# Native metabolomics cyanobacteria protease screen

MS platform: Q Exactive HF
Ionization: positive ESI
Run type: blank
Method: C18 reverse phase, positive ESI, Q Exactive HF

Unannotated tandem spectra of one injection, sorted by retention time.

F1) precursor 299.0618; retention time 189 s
95.8822 / 7
130.8960 / 6
147.8692 / 5
164.9544 / 5
267.0007 / 6
283.0302 / 18
285.0303 / 13
299.0619 / 100

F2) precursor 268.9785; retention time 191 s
69.0183 / 2
213.1197 / 3
220.2371 / 9
266.9969 / 4
268.9779 / 100

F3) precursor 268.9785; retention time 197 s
54.0064 / 2
80.0484 / 2
178.9538 / 2
220.2246 / 5
220.2479 / 4
268.9781 / 100

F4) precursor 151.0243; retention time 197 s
81.0705 / 17
95.0856 / 27
105.0703 / 20
107.0858 / 17
123.0804 / 25
140.9828 / 19
151.0238 / 100

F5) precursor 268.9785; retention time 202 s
69.0702 / 2
220.2342 / 7
266.9969 / 4
268.9780 / 100

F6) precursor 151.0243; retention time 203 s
66.0791 / 14
68.1012 / 17
81.0706 / 30
105.0705 / 20
109.0648 / 27
109.1019 / 17
117.9664 / 24
151.0235 / 100

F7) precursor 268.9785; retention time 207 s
60.6648 / 3
71.4727 / 2
77.0316 / 2
96.9565 / 3
107.6944 / 3
174.7504 / 3
268.9781 / 100

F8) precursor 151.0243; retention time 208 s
81.0704 / 24
109.0650 / 25
109.1009 / 20
117.9664 / 35
123.0807 / 25
126.8360 / 22
147.9733 / 19
151.0245 / 100

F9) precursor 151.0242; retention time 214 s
81.0702 / 21
95.0862 / 27
110.8461 / 16
117.9662 / 32
123.0807 / 18
151.0243 / 100

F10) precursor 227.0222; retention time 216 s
86.0971 / 100
90.9777 / 61
176.0804 / 59
210.9906 / 57

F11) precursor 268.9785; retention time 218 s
53.5769 / 3
57.8347 / 3
58.6194 / 3
60.2698 / 3
69.8125 / 3
83.5163 / 3
100.4603 / 3
162.9778 / 3
183.5501 / 3
220.2248 / 7
268.9781 / 100

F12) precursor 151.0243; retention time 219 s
81.0703 / 39
95.0860 / 24
105.0698 / 25
109.0646 / 29
117.9657 / 29
123.0804 / 29
151.0242 / 100

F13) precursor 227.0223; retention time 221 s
86.0969 / 79
90.9770 / 100
113.9255 / 60
203.9394 / 82
210.9924 / 83
216.8890 / 64

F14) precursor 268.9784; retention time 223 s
51.7855 / 3
74.5277 / 3
81.1849 / 3
86.5378 / 4
87.3713 / 3
126.4719 / 3
143.5496 / 3
220.2271 / 5
263.8994 / 3
268.9779 / 100

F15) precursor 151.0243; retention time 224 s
67.0549 / 24
81.0703 / 23
95.0858 / 33
105.0706 / 25
109.0647 / 28
123.0443 / 30
123.0810 / 23
145.9597 / 21
151.0235 / 100

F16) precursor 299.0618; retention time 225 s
94.9063 / 6
124.9679 / 7
140.8301 / 5
179.0870 / 6
258.8973 / 6
266.9987 / 8
281.0507 / 9
283.0296 / 26
285.0289 / 11
299.0613 / 100

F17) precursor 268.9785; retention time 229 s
141.9104 / 4
147.4971 / 3
266.9985 / 4
268.9779 / 100

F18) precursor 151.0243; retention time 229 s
73.0468 / 19
81.0705 / 25
95.0856 / 33
105.0698 / 22
109.0651 / 31
117.9659 / 44
151.0241 / 100

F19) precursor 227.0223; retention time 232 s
86.0971 / 17
90.9773 / 26
203.9401 / 12
227.0185 / 100

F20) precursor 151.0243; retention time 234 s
77.9043 / 19
91.0581 / 25
95.0858 / 29
109.0648 / 46
117.9664 / 30
123.0806 / 38
151.0248 / 100

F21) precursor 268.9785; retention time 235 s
112.9016 / 3
150.1086 / 3
178.2051 / 3
224.2604 / 4
224.2857 / 3
266.9998 / 3
268.9778 / 100

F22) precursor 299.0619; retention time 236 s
73.0477 / 5
236.0268 / 5
247.0447 / 5
283.0304 / 17
285.0270 / 9
299.0618 / 100

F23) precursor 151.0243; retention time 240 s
93.0150 / 21
95.0863 / 24
105.0712 / 22
109.0657 / 34
109.1016 / 27
117.9661 / 33
151.0244 / 100

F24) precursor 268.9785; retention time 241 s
84.0876 / 3
107.1433 / 3
268.9781 / 100

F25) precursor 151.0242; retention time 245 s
79.8755 / 16
81.0705 / 24
95.0861 / 27
105.0699 / 22
109.0651 / 31
116.9666 / 25
151.0243 / 100

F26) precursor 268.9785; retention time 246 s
51.5192 / 3
72.7492 / 3
141.7534 / 3
144.5536 / 3
166.7828 / 3
224.2680 / 6
266.9989 / 4
268.9779 / 100

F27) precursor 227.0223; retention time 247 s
90.9771 / 19
125.8692 / 12
129.0921 / 11
166.1806 / 12
227.0183 / 100

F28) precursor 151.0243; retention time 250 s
57.9873 / 18
73.0469 / 20
81.0706 / 20
95.0859 / 26
109.0653 / 22
109.1011 / 23
117.9661 / 28
123.0808 / 25
151.0244 / 100

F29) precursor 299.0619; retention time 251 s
55.0795 / 6
281.0524 / 12
283.0298 / 24
299.0616 / 100

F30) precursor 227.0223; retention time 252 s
69.0699 / 13
73.9672 / 14
86.0967 / 17
90.9774 / 25
172.8760 / 10
210.9900 / 13
227.0190 / 100

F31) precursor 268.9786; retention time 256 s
56.9545 / 3
224.2687 / 6
226.1133 / 3
254.9586 / 4
268.9779 / 100

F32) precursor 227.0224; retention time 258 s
90.9768 / 29
122.0788 / 11
227.0185 / 100

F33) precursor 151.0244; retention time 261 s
65.0101 / 15
81.0703 / 16
95.0855 / 16
96.9255 / 13
105.0700 / 14
109.0649 / 33
117.9666 / 21
128.0193 / 23
151.0243 / 100

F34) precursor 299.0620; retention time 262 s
73.0474 / 7
91.0573 / 6
283.0303 / 21
285.0273 / 11
299.0614 / 100

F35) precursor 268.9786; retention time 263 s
66.9597 / 3
73.9615 / 4
194.9418 / 3
224.2699 / 5
266.9987 / 4
268.9779 / 100

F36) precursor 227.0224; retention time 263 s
69.0708 / 77
90.9773 / 100
210.9914 / 93
216.8900 / 76

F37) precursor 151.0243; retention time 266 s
81.0705 / 31
81.9453 / 34
86.9745 / 21
109.0650 / 51
128.0192 / 24
143.0196 / 29
151.0241 / 100

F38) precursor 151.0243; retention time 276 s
67.0549 / 19
75.0443 / 22
95.0859 / 25
105.0699 / 33
109.0654 / 23
117.9666 / 22
128.0193 / 29
145.8533 / 17
151.0241 / 100

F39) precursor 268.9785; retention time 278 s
87.9899 / 4
108.8953 / 3
224.2557 / 5
232.0880 / 4
266.9986 / 6
268.9778 / 100

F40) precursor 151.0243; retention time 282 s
81.0705 / 24
95.0857 / 18
109.0656 / 22
117.9662 / 17
138.0057 / 21
151.0242 / 100

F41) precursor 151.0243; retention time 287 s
62.0240 / 18
95.0861 / 33
105.0702 / 27
109.1012 / 28
117.9662 / 18
128.0196 / 28
151.0241 / 100

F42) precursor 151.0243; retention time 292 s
81.0707 / 22
81.9458 / 21
95.0862 / 41
109.0651 / 21
117.9668 / 37
151.0249 / 100

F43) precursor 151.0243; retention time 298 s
71.9396 / 18
81.0702 / 24
95.0859 / 22
105.0702 / 23
117.9658 / 19
151.0240 / 100

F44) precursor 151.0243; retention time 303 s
77.0520 / 18
81.0701 / 25
95.0858 / 21
105.0703 / 28
109.0645 / 25
109.1015 / 20
151.0240 / 100

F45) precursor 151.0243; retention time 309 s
81.0703 / 34
105.0702 / 27
109.0649 / 23
113.1001 / 19
118.0561 / 23
128.0196 / 31
151.0238 / 100

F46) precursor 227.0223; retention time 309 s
84.9631 / 12
90.9771 / 32
120.9572 / 11
227.0184 / 100

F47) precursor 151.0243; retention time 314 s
56.9747 / 18
67.0547 / 19
95.0862 / 32
109.0654 / 26
117.9667 / 30
128.0199 / 23
132.1329 / 20
151.0241 / 100

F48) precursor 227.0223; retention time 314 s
86.0967 / 29
90.9771 / 72
221.9041 / 24
227.0214 / 100

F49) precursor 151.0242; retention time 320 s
81.0703 / 20
81.9460 / 13
90.9387 / 14
93.0551 / 14
95.0860 / 22
109.0649 / 14
109.1017 / 17
151.0241 / 100

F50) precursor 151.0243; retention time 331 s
71.9939 / 21
81.0704 / 26
95.0859 / 33
109.0649 / 40
123.0803 / 44
128.0196 / 41
151.0247 / 100

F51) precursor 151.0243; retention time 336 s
69.9815 / 22
76.9860 / 21
109.0651 / 41
120.0509 / 21
123.0805 / 44
128.0190 / 23
151.0245 / 100

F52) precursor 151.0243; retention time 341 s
95.0860 / 31
109.0650 / 36
117.9664 / 22
151.0246 / 100

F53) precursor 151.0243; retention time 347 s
81.0706 / 36
93.0697 / 23
95.0854 / 20
100.0245 / 21
109.0643 / 35
109.1015 / 21
117.9662 / 30
151.0243 / 100

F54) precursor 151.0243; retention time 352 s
71.9192 / 22
75.0270 / 25
75.0442 / 32
79.9467 / 26
81.0701 / 60
105.0701 / 33
107.0855 / 32
117.9659 / 27
151.0239 / 100

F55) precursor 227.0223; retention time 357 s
86.0968 / 27
90.9771 / 78
105.1405 / 22
188.0161 / 25
221.9036 / 29
227.0214 / 100

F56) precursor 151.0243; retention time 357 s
81.0705 / 18
82.9375 / 15
95.0860 / 28
109.0652 / 20
117.9661 / 16
151.0242 / 100

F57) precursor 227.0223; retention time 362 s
58.0368 / 20
86.0970 / 50
90.9771 / 88
203.9377 / 40
227.0215 / 100

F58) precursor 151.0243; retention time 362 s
79.0686 / 16
95.0856 / 20
102.0421 / 17
105.0706 / 22
109.0651 / 29
109.1013 / 20
123.0803 / 29
151.0242 / 100

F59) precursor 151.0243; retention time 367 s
73.0475 / 20
89.8605 / 16
93.0543 / 19
95.0856 / 26
109.0648 / 34
109.1015 / 22
123.0805 / 28
151.0242 / 100

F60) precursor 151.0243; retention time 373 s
91.0574 / 19
95.0858 / 31
107.0862 / 22
109.0650 / 19
109.1012 / 24
127.9130 / 16
128.0197 / 30
151.0235 / 100

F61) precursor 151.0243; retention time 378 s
71.9998 / 25
81.0706 / 26
85.1136 / 25
106.1111 / 30
107.0858 / 28
109.0651 / 52
113.9889 / 26
128.0191 / 46
151.0242 / 100

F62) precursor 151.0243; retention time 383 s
68.8979 / 27
72.0772 / 26
81.0704 / 51
87.0920 / 29
95.0860 / 40
109.1012 / 43
123.0807 / 45
128.0195 / 46
151.0242 / 100

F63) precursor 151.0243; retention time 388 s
93.0706 / 25
109.0653 / 38
111.8941 / 21
128.0191 / 29
146.0301 / 21
151.0242 / 100

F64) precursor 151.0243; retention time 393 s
85.9488 / 22
88.8640 / 22
105.0706 / 25
109.0652 / 26
123.0805 / 30
128.0199 / 25
151.0246 / 100

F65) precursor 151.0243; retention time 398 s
75.0269 / 18
91.0579 / 21
95.0859 / 34
109.0650 / 33
109.1015 / 36
128.0200 / 21
142.0038 / 18
142.0167 / 18
151.0244 / 100

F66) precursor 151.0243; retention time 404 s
79.0475 / 20
81.0702 / 36
90.1044 / 21
93.0703 / 39
95.0859 / 29
105.0701 / 22
109.1015 / 47
128.0186 / 38
151.0241 / 100

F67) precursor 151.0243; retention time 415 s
63.9108 / 31
81.0699 / 25
93.0699 / 27
95.0858 / 35
100.0247 / 29
105.0702 / 32
109.0655 / 34
109.1016 / 41
123.0801 / 28
128.0196 / 34
146.0296 / 30
151.0242 / 100

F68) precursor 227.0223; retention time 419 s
86.0970 / 31
90.9772 / 100
168.9039 / 25
227.0219 / 100

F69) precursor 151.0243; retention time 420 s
81.0706 / 42
93.0704 / 36
109.0652 / 31
109.1012 / 34
117.9661 / 39
123.0804 / 24
128.0204 / 22
131.0151 / 20
151.0244 / 100

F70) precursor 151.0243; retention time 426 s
75.0269 / 28
81.0706 / 44
109.1017 / 27
123.0808 / 30
151.0242 / 100

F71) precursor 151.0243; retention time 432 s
61.0743 / 21
81.0706 / 26
83.9052 / 18
95.0858 / 27
99.1353 / 19
105.0707 / 41
109.0646 / 32
123.0803 / 32
128.0199 / 22
151.0240 / 100

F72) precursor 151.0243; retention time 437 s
93.0704 / 40
95.0859 / 41
99.9993 / 17
105.0699 / 24
109.0650 / 38
123.0803 / 18
151.0242 / 100

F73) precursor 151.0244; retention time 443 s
57.8993 / 20
66.0444 / 29
81.0704 / 25
109.0646 / 32
109.1012 / 29
123.0802 / 32
128.0196 / 36
151.0243 / 100

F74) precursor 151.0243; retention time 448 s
53.0246 / 22
81.0701 / 30
87.9668 / 23
89.8778 / 22
95.0855 / 40
105.0703 / 40
109.0653 / 43
123.0807 / 30
128.0190 / 45
151.0236 / 100

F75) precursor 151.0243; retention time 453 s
58.9196 / 19
59.9039 / 18
81.0704 / 27
92.1218 / 20
109.0653 / 34
133.1006 / 28
136.9267 / 21
151.0235 / 100

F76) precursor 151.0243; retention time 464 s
59.9930 / 22
71.0350 / 21
73.0474 / 24
81.0705 / 32
93.0704 / 30
95.0500 / 27
95.0866 / 26
109.0653 / 46
109.1016 / 45
151.0242 / 100

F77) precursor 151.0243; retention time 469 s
78.0358 / 31
81.0706 / 61
95.0860 / 35
109.0652 / 38
109.1014 / 40
151.0244 / 100

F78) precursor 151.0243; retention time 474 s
67.0545 / 26
73.9595 / 20
75.0263 / 20
93.0700 / 32
95.0853 / 33
109.0648 / 22
109.1010 / 20
123.0805 / 24
128.0192 / 32
151.0244 / 100

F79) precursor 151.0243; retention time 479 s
81.0705 / 23
95.0499 / 19
95.0857 / 30
105.0702 / 26
109.0650 / 41
123.0802 / 23
128.0194 / 36
151.0242 / 100

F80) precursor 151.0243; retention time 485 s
75.0267 / 25
79.0550 / 23
81.0704 / 34
109.0650 / 46
123.0803 / 29
128.0191 / 26
151.0244 / 100

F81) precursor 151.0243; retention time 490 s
67.0551 / 35
81.0703 / 61
95.0860 / 41
105.0704 / 38
109.0649 / 55
109.1016 / 35
123.0813 / 41
151.0243 / 100

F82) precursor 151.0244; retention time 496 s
81.0703 / 47
97.8801 / 29
109.0655 / 50
128.0193 / 66
151.0244 / 100

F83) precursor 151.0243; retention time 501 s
67.0549 / 37
81.0706 / 36
95.0861 / 41
97.9340 / 28
109.0648 / 47
109.1015 / 54
114.8494 / 30
133.1017 / 39
151.0242 / 100

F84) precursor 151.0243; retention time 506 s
59.9748 / 28
81.0704 / 51
91.0577 / 33
93.0709 / 31
100.9386 / 27
107.0859 / 29
108.9552 / 28
109.0650 / 47
109.1022 / 35
123.0802 / 41
151.0247 / 100

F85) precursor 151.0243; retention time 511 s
81.0704 / 48
82.9944 / 24
95.0861 / 32
109.0654 / 42
109.1012 / 29
123.0811 / 32
151.0244 / 100

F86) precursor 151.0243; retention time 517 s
62.0593 / 22
95.0858 / 27
105.0703 / 33
107.0856 / 28
109.0648 / 39
110.9665 / 25
128.0199 / 37
146.0301 / 45
151.0242 / 100

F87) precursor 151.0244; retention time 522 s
81.0703 / 58
105.0702 / 30
107.0861 / 28
109.0656 / 41
109.1018 / 31
120.0315 / 23
128.0194 / 44
151.0241 / 100

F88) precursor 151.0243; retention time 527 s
81.0701 / 38
86.0684 / 29
95.0860 / 39
100.0247 / 29
105.0705 / 32
128.0188 / 40
145.9729 / 31
151.0241 / 100

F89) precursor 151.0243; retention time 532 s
81.0705 / 24
109.0650 / 41
109.1013 / 29
123.0805 / 31
128.0197 / 29
151.0240 / 100

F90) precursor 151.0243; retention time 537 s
81.0705 / 44
84.0719 / 24
93.0703 / 36
95.0860 / 52
105.0029 / 27
109.0650 / 50
109.1013 / 45
123.0808 / 35
128.0191 / 39
151.0244 / 100

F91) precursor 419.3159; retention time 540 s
57.0705 / 46
71.0861 / 100
85.1015 / 40
149.0236 / 77
217.9814 / 26
